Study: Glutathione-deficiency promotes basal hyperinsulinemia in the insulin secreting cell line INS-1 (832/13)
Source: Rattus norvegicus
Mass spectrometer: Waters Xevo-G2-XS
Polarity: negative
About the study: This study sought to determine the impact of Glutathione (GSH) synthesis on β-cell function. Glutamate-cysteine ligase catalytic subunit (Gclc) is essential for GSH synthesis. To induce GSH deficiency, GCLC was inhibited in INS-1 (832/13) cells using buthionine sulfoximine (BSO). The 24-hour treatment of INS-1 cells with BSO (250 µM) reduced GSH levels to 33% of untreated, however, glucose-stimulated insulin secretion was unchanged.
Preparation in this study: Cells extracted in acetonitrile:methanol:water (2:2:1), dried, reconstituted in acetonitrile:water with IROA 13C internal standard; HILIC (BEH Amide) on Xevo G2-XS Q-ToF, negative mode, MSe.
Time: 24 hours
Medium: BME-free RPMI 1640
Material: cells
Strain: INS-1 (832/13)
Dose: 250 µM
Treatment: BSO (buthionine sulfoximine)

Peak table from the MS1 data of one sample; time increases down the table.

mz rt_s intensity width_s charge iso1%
251.201 40 3.2e4 5 1 15
242.219 40 2.6e4 4 - -
158.059 40 1.8e4 5 - -
334.205 40 1.2e4 5 - -
887.504 40 7.5e3 3 - -
483.168 40 6.2e3 2 - -
332.175 40 5.9e3 3 2 32
335.213 40 4.8e3 3 - -
182.044 41 2.4e4 2 - -
226.187 41 1.6e4 3 - -
172.957 41 1.2e4 5 - -
212.223 41 1.2e4 4 - -
119.016 41 8.4e3 6 - -
239.201 41 8.3e3 4 - -
886.611 41 8.0e3 3 - -
138.055 41 7.6e3 2 - -
196.993 41 6.8e3 5 - -
491.406 41 5.9e3 2 - -
477.391 41 2.2e4 2 1 28
316.085 41 2.0e4 2 - -
249.187 41 1.3e4 1 - -
306.175 41 1.1e4 2 - -
1021.711 41 5.0e3 3 1 69
769.786 41 4.8e4 2 - -
785.532 41 3.2e4 4 1 36
263.023 41 1.6e4 2 - -
223.170 41 1.3e4 3 - -
167.061 41 1.1e4 4 - -
813.482 41 8.7e3 4 - -
767.767 41 7.4e3 3 - -
770.008 41 6.7e3 1 - -
1023.726 41 6.4e3 3 - -
135.044 41 5.8e3 4 - -
357.150 42 6.1e4 3 1 26
743.764 42 5.5e4 1 - -
746.004 42 4.9e4 1 - -
739.457 42 4.4e4 2 1 37
755.489 42 2.7e4 3 1 45
802.519 42 1.6e4 2 - -
713.438 42 1.5e4 2 1 47
343.159 42 1.5e4 2 - -
763.457 42 1.5e4 4 - -
546.244 42 1.1e4 2 - -
362.171 42 1.0e4 2 - -
673.519 42 1.0e4 3 1 50
753.474 42 7.9e3 3 - -
122.974 42 7.7e3 2 - -
349.144 42 7.4e3 2 - -
737.442 42 6.1e3 2 - -
827.503 42 5.5e3 3 - -
727.454 42 5.0e3 2 - -
448.174 42 5.0e3 1 - -
675.539 42 6.7e4 2 1 44
750.496 42 2.6e4 1 - -
370.332 42 2.5e4 2 - -
197.155 42 2.4e4 2 - -
729.477 42 2.1e4 3 1 40
364.179 42 1.9e4 2 - -
327.289 42 1.9e4 1 - -
683.500 42 1.4e4 2 1 46
360.148 42 1.4e4 1 - -
689.439 42 1.2e4 1 - -
449.359 42 1.0e4 2 - -
373.145 42 9.3e3 2 - -
234.565 42 9.0e3 2 - -
210.064 42 7.3e3 2 - -
490.357 42 6.3e3 1 - -
703.459 42 5.9e3 1 - -
491.275 42 5.2e3 3 - -
378.167 42 6.0e4 2 - -
341.268 42 2.4e4 2 - -
241.996 42 2.2e4 2 - -
365.266 42 2.1e4 2 - -
399.309 42 1.8e4 3 - -
230.050 42 1.7e4 2 - -
411.290 42 1.6e4 1 - -
808.544 42 1.6e4 1 - -
697.515 42 9.3e3 2 - -
369.301 42 9.2e3 3 - -
462.326 42 8.9e3 1 - -
140.968 42 5.7e3 3 - -
419.256 43 5.4e4 1 - -
391.225 43 4.2e4 2 - -
367.145 43 3.8e4 2 1 31
313.238 43 3.8e4 2 - -
400.177 43 3.6e4 2 - -
597.294 43 2.5e4 2 - -
417.239 43 2.2e4 2 - -
389.281 43 1.3e4 1 - -
463.333 43 9.8e3 1 - -
599.310 43 9.4e3 1 - -
431.330 43 9.2e3 1 - -
832.545 43 6.7e3 1 - -
385.296 43 5.5e3 3 - -
547.320 43 7.0e4 1 - -
543.283 43 6.6e4 2 - -
733.502 43 4.6e4 3 1 42
323.220 43 4.1e4 1 - -
257.175 43 4.0e4 2 - -
129.053 43 3.9e4 1 - -
347.236 43 3.6e4 2 - -
691.456 43 2.9e4 2 - -
319.225 43 2.3e4 2 - -
549.332 43 2.3e4 1 - -
341.160 43 2.0e4 1 - -
333.219 43 1.8e4 2 - -
596.489 43 1.1e4 1 - -
705.466 43 8.4e3 2 - -
497.164 43 6.9e4 1 - -
255.088 43 6.8e4 3 1 16
263.143 43 6.7e4 2 - -
482.292 43 6.0e4 2 - -
499.321 43 3.6e4 1 - -
447.289 43 3.5e4 1 - -
291.173 43 3.0e4 2 - -
192.114 43 3.0e4 1 - -
505.345 43 2.6e4 3 - -
693.469 43 2.5e4 1 - -
241.181 43 2.4e4 2 - -
181.994 43 1.7e4 3 - -
394.161 43 1.5e4 3 - -
205.121 43 1.3e4 2 - -
371.278 43 1.1e4 3 - -
460.280 43 8.6e3 2 - -
406.264 43 8.3e3 2 - -
209.154 44 7.0e4 1 1 17
263.139 44 7.0e4 2 - -
473.302 44 6.9e4 2 1 47
571.448 44 6.5e4 2 - -
978.716 44 6.2e4 1 1 29
569.435 44 5.6e4 1 - -
451.349 44 3.8e4 1 - -
434.210 44 3.2e4 1 - -
938.684 44 3.1e4 1 1 58
243.195 44 3.1e4 2 - -
187.132 44 3.0e4 2 - -
177.090 44 3.0e4 2 - -
342.263 44 2.9e4 1 - -
427.318 44 2.7e4 1 - -
390.261 44 2.6e4 2 - -
356.281 44 2.5e4 2 - -
543.416 44 2.3e4 1 - -
368.279 44 2.3e4 1 - -
936.662 44 2.2e4 2 - -
964.699 44 2.1e4 2 - -
980.727 44 1.9e4 1 - -
972.669 44 1.9e4 1 1 42
398.292 44 1.8e4 2 - -
528.270 44 1.8e4 1 - -
387.194 44 1.8e4 2 - -
190.086 44 1.7e4 1 - -
1004.730 44 1.7e4 1 - -
382.297 44 1.7e4 1 - -
384.310 44 1.5e4 2 - -
962.684 44 1.5e4 1 1 58
437.325 44 1.5e4 2 - -
370.297 44 1.4e4 1 - -
173.119 44 1.4e4 1 - -
966.716 44 1.3e4 1 - -
242.177 44 1.3e4 2 - -
229.181 44 1.1e4 2 - -
406.258 44 9.9e3 2 - -
588.258 44 9.4e3 1 - -
423.252 44 9.4e3 2 - -
314.240 44 9.4e3 3 - -
872.637 44 6.1e4 1 - -
180.066 44 4.5e4 2 - -
898.655 44 4.0e4 1 - -
509.289 44 4.0e4 2 - -
896.632 44 3.2e4 2 - -
303.230 44 3.1e4 3 - -
849.575 44 2.8e4 3 - -
467.346 44 1.6e4 1 - -
860.625 44 1.4e4 2 - -
835.567 44 1.1e4 1 - -
921.640 44 1.1e4 2 - -
511.303 44 1.1e4 2 - -
507.270 44 9.6e3 2 - -
907.625 44 9.5e3 3 - -
883.627 44 9.0e3 3 - -
812.540 44 7.0e4 3 1 49
762.792 44 6.2e4 1 - -
748.804 44 5.8e4 2 - -
754.539 44 3.9e4 3 1 42
788.809 44 3.5e4 1 - -
822.570 44 2.6e4 3 - -
327.231 44 2.4e4 2 - -
746.790 44 2.3e4 1 - -
722.786 44 2.2e4 1 - -
862.562 44 2.1e4 3 1 49
694.475 44 1.8e4 2 - -
918.626 44 1.8e4 2 - -
709.487 44 1.6e4 3 - -
462.296 44 1.4e4 2 - -
811.565 44 1.3e4 3 - -
445.270 44 1.2e4 3 - -
705.476 44 9.5e3 3 1 68
686.480 45 7.2e4 3 1 48
728.525 45 6.9e4 3 1 42
894.621 45 6.8e4 3 1 40
756.556 45 6.8e4 4 - -
726.515 45 6.7e4 3 1 36
698.488 45 5.4e4 3 - -
710.479 45 5.2e4 2 1 53
690.505 45 4.9e4 3 1 38
766.821 45 4.8e4 3 - -
702.508 45 4.6e4 3 1 36
645.450 45 4.2e4 3 - -
758.569 45 3.9e4 3 - -
790.832 45 3.7e4 2 - -
808.580 45 3.3e4 3 - -
848.556 45 2.6e4 4 - -
784.586 45 2.3e4 4 1 44
643.435 45 2.1e4 3 1 57
904.602 45 2.0e4 3 1 66
670.456 45 1.9e4 3 - -
685.481 45 1.8e4 3 - -
704.464 45 1.4e4 3 - -
683.465 45 7.8e3 3 - -
657.452 45 7.5e3 3 - -
682.455 45 5.4e3 3 - -
662.475 45 1.8e4 3 1 51
660.459 45 1.5e4 3 - -
676.495 45 7.0e3 2 - -
96.959 45 5.8e3 3 - -
631.436 45 4.8e3 2 - -
695.466 45 5.1e4 4 1 63
617.414 45 8.5e3 3 - -
129.091 45 9.8e3 6 - -
76.969 46 2.9e4 5 - -
279.231 46 1.4e4 10 - -
237.090 47 7.9e3 4 - -
178.982 48 4.8e3 20 - -
923.664 48 5.0e3 4 - -
247.039 49 5.9e3 4 - -
143.228 49 4.3e4 3 - -
1036.801 49 4.9e3 8 1 65
310.207 49 4.9e3 3 - -
340.202 50 1.0e4 51 - -
847.583 50 8.4e3 5 - -
269.246 50 6.0e3 3 - -
171.137 50 3.6e4 3 1 11
158.059 50 9.3e3 8 - -
337.236 50 7.1e3 9 - -
327.182 50 6.3e3 53 - -
821.553 52 1.7e4 5 - -
256.962 52 1.2e4 14 - -
822.546 53 1.0e4 7 - -
796.526 53 1.0e4 2 - -
312.171 53 8.4e3 86 - -
914.684 53 7.1e3 7 - -
268.098 53 6.8e3 13 - -
916.699 53 6.2e3 3 1 45
888.672 53 7.9e3 8 1 56
938.687 53 6.3e3 3 1 60
323.220 54 1.2e4 6 1 21
214.913 54 5.7e3 26 - -
311.168 54 4.8e4 82 - -
820.579 54 1.9e4 4 - -
237.090 54 7.9e3 8 - -
256.237 54 3.9e4 58 - -
148.039 54 3.7e4 42 - -
284.267 54 3.4e4 21 1 10
797.534 54 1.2e4 8 - -
833.600 55 4.8e3 6 - -
270.204 55 1.1e4 8 - -
894.620 55 5.1e3 32 - -
282.251 56 9.6e3 24 - -
870.617 56 7.1e3 27 - -
295.263 56 2.1e4 14 1 21
297.152 56 1.6e4 17 - -
269.249 56 9.1e3 13 - -
185.011 56 5.2e3 8 - -
924.671 57 6.9e4 4 1 45
928.703 57 4.6e4 4 1 47
211.094 57 3.6e4 5 - -
225.111 57 3.5e4 8 - -
950.684 57 2.8e4 4 1 53
952.702 57 2.0e4 4 1 47
421.328 57 1.3e4 5 1 29
948.672 57 1.3e4 4 - -
265.146 57 1.2e4 43 - -
899.656 57 7.8e3 4 - -
847.608 57 7.3e3 2 - -
449.359 57 7.3e3 6 1 32
923.658 57 5.7e3 5 - -
349.169 57 5.1e3 6 - -
926.685 57 3.8e4 4 1 38
143.382 57 3.5e4 3 - -
872.638 57 2.7e4 4 1 43
898.655 57 1.6e4 4 1 49
873.639 57 1.2e4 5 - -
143.900 57 6.8e3 2 - -
135.969 57 5.2e3 37 - -
475.299 57 9.5e3 3 1 28
847.617 58 7.3e3 2 - -
271.225 58 5.9e3 5 - -
261.077 58 4.8e3 6 - -
337.202 58 5.1e3 3 - -
838.489 59 1.6e4 12 1 43
440.195 59 1.7e4 6 1 22
836.481 59 1.0e4 12 1 49
860.479 59 6.5e3 12 1 46
862.486 59 9.3e3 7 1 40
813.469 59 5.6e3 3 - -
237.090 60 7.1e3 5 - -
1014.813 60 5.3e3 36 - -
754.543 61 5.7e3 4 - -
270.208 61 1.1e4 11 - -
256.958 61 8.5e3 5 - -
185.117 61 4.7e3 31 - -
823.560 62 1.6e4 3 - -
849.571 62 7.6e3 3 - -
250.112 63 2.4e4 5 1 13
165.055 63 8.7e3 13 - -
847.608 63 6.0e3 4 - -
876.579 63 5.8e3 10 - -
129.091 63 1.5e4 4 1 9
552.322 65 1.5e4 15 1 32
293.176 65 6.4e4 4 1 16
236.104 65 2.6e4 3 - -
221.153 65 1.7e4 3 - -
220.146 65 5.7e3 4 - -
298.077 66 7.1e3 4 - -
167.106 66 5.2e3 16 - -
580.353 66 7.2e3 14 1 34
140.985 67 9.5e3 42 - -
810.463 67 1.6e4 12 1 44
746.513 68 1.6e4 8 - -
309.170 69 4.8e3 16 - -
242.174 69 5.2e3 18 - -
343.090 69 1.4e4 14 - -
729.525 69 5.0e3 13 - -
772.535 70 9.0e3 3 - -
378.085 70 8.1e3 15 - -
398.095 70 2.3e4 18 1 22
297.084 70 2.1e4 11 - -
593.170 70 1.4e4 13 1 28
107.035 70 1.1e4 15 - -
356.049 70 6.2e4 17 1 16
469.363 70 6.6e3 25 - -
635.127 70 5.7e3 15 1 39
135.048 71 3.8e4 16 - -
242.177 71 5.1e3 4 - -
194.012 71 2.9e4 14 1 8
434.026 71 2.1e4 17 - -
334.056 71 9.9e3 16 - -
298.080 71 7.4e3 15 - -
344.086 71 5.6e3 14 - -
402.053 71 5.2e3 16 1 26
345.154 71 1.8e4 12 1 18
237.090 72 7.9e3 57 - -
332.058 72 2.7e4 15 - -
821.580 72 7.9e3 5 - -
872.634 72 5.8e3 6 1 57
115.075 72 3.5e4 4 1 7
412.165 72 9.3e3 5 - -
847.619 72 6.4e3 10 - -
780.555 73 5.7e3 21 - -
761.503 73 7.1e3 10 - -
269.249 73 6.2e3 8 - -
838.559 73 5.8e3 5 - -
129.054 73 8.3e3 10 - -
729.533 73 4.8e3 3 - -
171.102 74 5.5e4 12 1 10
468.192 74 5.0e3 11 1 32
558.301 74 6.7e3 7 1 44
780.545 75 5.0e3 2 - -
801.561 75 6.7e3 9 - -
557.297 75 2.4e4 7 - -
878.585 76 5.8e3 3 - -
821.576 78 6.7e3 17 - -
115.032 78 6.7e3 8 - -
124.971 78 5.4e3 53 - -
829.581 78 7.4e3 30 - -
556.276 78 6.4e3 37 - -
233.923 78 4.7e3 8 - -
529.269 79 5.7e3 7 1 29
769.555 79 8.3e3 16 - -
786.514 79 5.2e3 19 - -
256.962 80 1.5e4 14 - -
523.321 80 6.3e3 5 1 36
507.271 80 6.0e3 14 - -
222.079 80 8.9e3 8 - -
832.606 80 6.4e3 2 - -
79.956 81 8.6e3 56 - -
282.251 82 5.0e3 4 - -
838.562 82 4.9e3 18 - -
503.350 83 8.9e3 5 1 30
556.271 83 5.9e3 5 - -
511.299 83 5.0e3 24 - -
254.905 84 6.4e3 6 - -
315.254 84 9.4e3 7 1 18
297.152 84 1.5e4 64 - -
501.337 84 9.6e3 6 - -
846.605 85 5.2e3 2 - -
136.039 86 1.4e4 8 - -
353.049 86 2.6e4 11 - -
741.519 86 5.6e3 5 - -
269.249 86 5.4e3 12 - -
